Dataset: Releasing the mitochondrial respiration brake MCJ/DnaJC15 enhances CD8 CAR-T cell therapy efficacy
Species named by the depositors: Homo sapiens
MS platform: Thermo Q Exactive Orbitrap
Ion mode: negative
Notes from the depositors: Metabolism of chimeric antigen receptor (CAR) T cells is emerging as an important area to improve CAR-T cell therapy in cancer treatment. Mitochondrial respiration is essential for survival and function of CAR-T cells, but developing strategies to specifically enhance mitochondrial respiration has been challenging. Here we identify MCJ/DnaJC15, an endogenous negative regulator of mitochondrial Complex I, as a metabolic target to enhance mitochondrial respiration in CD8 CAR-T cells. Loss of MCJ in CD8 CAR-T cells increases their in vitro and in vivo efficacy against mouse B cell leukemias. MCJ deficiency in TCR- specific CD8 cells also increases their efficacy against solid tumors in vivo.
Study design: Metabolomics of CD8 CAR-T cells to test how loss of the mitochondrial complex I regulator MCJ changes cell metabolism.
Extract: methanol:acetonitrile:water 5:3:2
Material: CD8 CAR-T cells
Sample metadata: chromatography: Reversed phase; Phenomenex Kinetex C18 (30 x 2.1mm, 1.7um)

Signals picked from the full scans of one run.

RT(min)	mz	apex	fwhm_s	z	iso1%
0.62	174.933	9.1e3	8	-	-
0.62	221.154	7.9e3	2	-	-
0.62	103.039	1.8e5	9	-	-
0.62	165.040	4.7e4	2	-	-
0.62	149.008	1.3e4	2	-	-
0.63	144.922	4.3e4	16	-	-
0.63	132.922	2.0e4	28	-	-
0.64	115.919	1.8e6	28	1	0
0.64	114.935	4.3e5	8	-	-
0.64	100.932	2.8e5	28	-	-
0.64	116.919	2.2e5	9	-	-
0.64	114.055	5.6e4	3	-	-
0.64	227.201	3.8e4	2	-	-
0.65	130.086	1.0e6	8	1	7
0.65	116.933	2.0e5	10	-	-
0.65	71.012	7.9e4	5	-	-
0.65	92.926	4.0e4	2	-	-
0.65	101.932	3.4e4	28	1	7
0.65	299.259	1.5e4	2	-	-
0.65	158.911	1.3e4	9	-	-
0.65	159.029	1.3e4	11	-	-
0.66	88.039	7.4e4	8	1	4
0.66	305.197	3.8e4	5	1	12
0.66	253.217	3.7e4	2	1	18
0.66	365.218	9.8e3	6	-	-
0.66	147.044	9.5e3	10	-	-
0.66	351.203	6.8e3	4	-	-
0.67	89.023	2.0e6	7	1	0
0.67	90.026	6.4e4	3	-	-
0.67	279.233	4.3e4	2	-	-
0.67	241.217	2.0e4	2	-	-
0.67	554.346	1.5e4	2	-	-
0.68	116.933	2.0e5	3	-	-
0.68	164.071	1.3e5	12	-	-
0.68	87.007	8.8e4	8	-	-
0.68	114.055	7.9e4	4	-	-
0.68	164.839	1.3e4	16	-	-
0.68	75.007	1.1e5	6	-	-
0.68	71.012	9.9e4	2	-	-
0.68	148.043	1.3e4	10	-	-
0.68	99.007	1.0e4	5	-	-
0.69	255.233	1.5e6	2	1	16
0.69	136.890	2.6e5	4	-	-
0.69	135.893	8.6e4	7	-	-
0.69	117.918	5.1e4	4	-	-
0.69	137.891	2.9e4	23	-	-
0.69	355.158	2.6e4	2	-	-
0.69	169.833	1.3e4	21	-	-
0.69	167.836	1.1e4	9	-	-
0.70	281.248	2.3e5	2	1	17
0.70	165.836	1.9e4	23	-	-
0.70	165.074	1.2e4	14	-	-
0.71	89.020	1.3e4	16	-	-
0.72	71.012	1.1e5	4	-	-
0.72	87.007	7.2e4	3	-	-
0.72	162.841	1.4e4	16	-	-
0.72	225.061	7.5e3	14	-	-
0.73	269.248	2.1e4	3	-	-
0.73	98.938	1.5e4	26	-	-
0.74	114.935	4.8e5	3	-	-
0.74	117.918	5.0e4	4	-	-
0.74	389.309	4.6e4	18	1	24
0.74	158.911	1.3e4	6	-	-
0.74	329.288	8.6e3	16	1	28
0.74	467.286	8.0e3	12	-	-
0.74	151.060	1.1e4	14	-	-
0.74	509.362	7.5e3	21	1	49
0.75	89.023	1.5e6	6	-	-
0.75	75.007	8.2e4	2	-	-
0.75	113.023	8.0e4	8	-	-
0.75	295.264	2.3e4	3	-	-
0.75	117.924	1.7e4	28	-	-
0.75	375.293	1.3e4	15	-	-
0.76	135.893	6.8e4	14	-	-
0.76	225.795	2.4e4	18	-	-
0.76	99.007	9.9e3	5	-	-
0.76	519.390	8.8e3	10	-	-
0.76	313.078	7.0e3	2	-	-
0.77	283.264	1.1e6	2	1	20
0.77	136.890	2.1e5	14	-	-
0.77	113.925	8.8e4	10	-	-
0.77	365.267	9.6e3	3	-	-
0.78	94.924	3.9e4	15	-	-
0.78	131.034	3.1e4	21	-	-
0.78	163.839	1.8e4	26	-	-
0.79	113.023	8.7e4	9	-	-
0.79	115.924	1.3e4	28	-	-
0.79	101.023	5.8e5	9	-	-
0.79	114.935	5.0e5	8	-	-
0.79	116.919	2.1e5	7	-	-
0.79	73.028	8.7e4	11	-	-
0.79	115.915	1.7e4	10	-	-
0.80	115.915	1.2e4	10	-	-
0.80	99.007	9.0e3	2	-	-
0.80	102.931	7.7e3	28	-	-
0.81	161.044	1.7e5	19	-	-
0.81	92.927	5.8e4	15	-	-
0.81	188.902	9.0e3	19	-	-
0.81	95.012	8.7e3	17	-	-
0.82	75.007	7.9e4	4	-	-
0.83	116.933	2.4e5	9	-	-
0.83	221.800	3.4e4	11	-	-
0.83	212.834	3.1e4	19	-	-
0.83	216.830	1.0e4	29	-	-
0.84	73.028	8.8e4	3	-	-
0.84	214.832	3.0e4	20	-	-
0.84	158.911	1.8e4	5	-	-
0.84	99.007	1.1e4	5	-	-
0.85	89.023	1.3e6	2	-	-
0.85	71.012	1.1e5	4	-	-
0.86	73.028	8.9e4	5	-	-
0.86	99.924	5.3e4	6	-	-
0.86	223.798	4.6e4	22	-	-
0.86	248.973	2.2e4	10	-	-
0.86	155.873	2.0e4	11	-	-
0.86	100.945	1.9e4	10	-	-
0.86	156.990	9.4e3	6	-	-
0.86	100.925	7.0e3	16	-	-
0.87	197.807	1.3e5	7	1	3
0.87	195.810	1.1e5	7	-	-
0.87	201.801	1.5e4	6	-	-
0.87	160.841	1.5e4	8	-	-
0.87	257.819	9.8e3	7	-	-
0.87	490.130	9.7e3	4	-	-
0.87	492.126	8.2e3	4	-	-
0.87	193.815	7.1e3	6	-	-
0.90	99.924	5.5e4	2	-	-
0.90	82.953	3.7e4	6	-	-
0.90	84.950	1.3e4	6	-	-
0.91	114.935	3.8e5	5	-	-
0.91	71.012	9.3e4	6	-	-
0.91	98.948	6.2e4	4	-	-
0.91	89.023	1.4e6	3	1	4
0.91	162.838	1.2e4	7	-	-
0.92	113.023	5.6e4	3	-	-
0.93	89.023	1.3e6	2	1	4
0.94	132.867	1.1e5	12	-	-
0.94	134.864	9.6e4	11	-	-
0.94	136.862	4.0e4	11	-	-
0.94	157.871	7.9e3	12	-	-
0.95	73.028	8.8e4	6	-	-
0.95	785.671	3.0e4	7	1	70
0.95	473.385	1.2e4	7	-	-
0.96	127.014	4.9e4	3	-	-
0.97	116.933	1.8e5	6	-	-
0.97	71.012	8.5e4	2	-	-
0.97	533.406	1.8e4	8	-	-
0.97	106.979	9.1e3	10	-	-
0.99	99.924	4.7e4	3	-	-
1.00	114.935	5.1e5	2	-	-
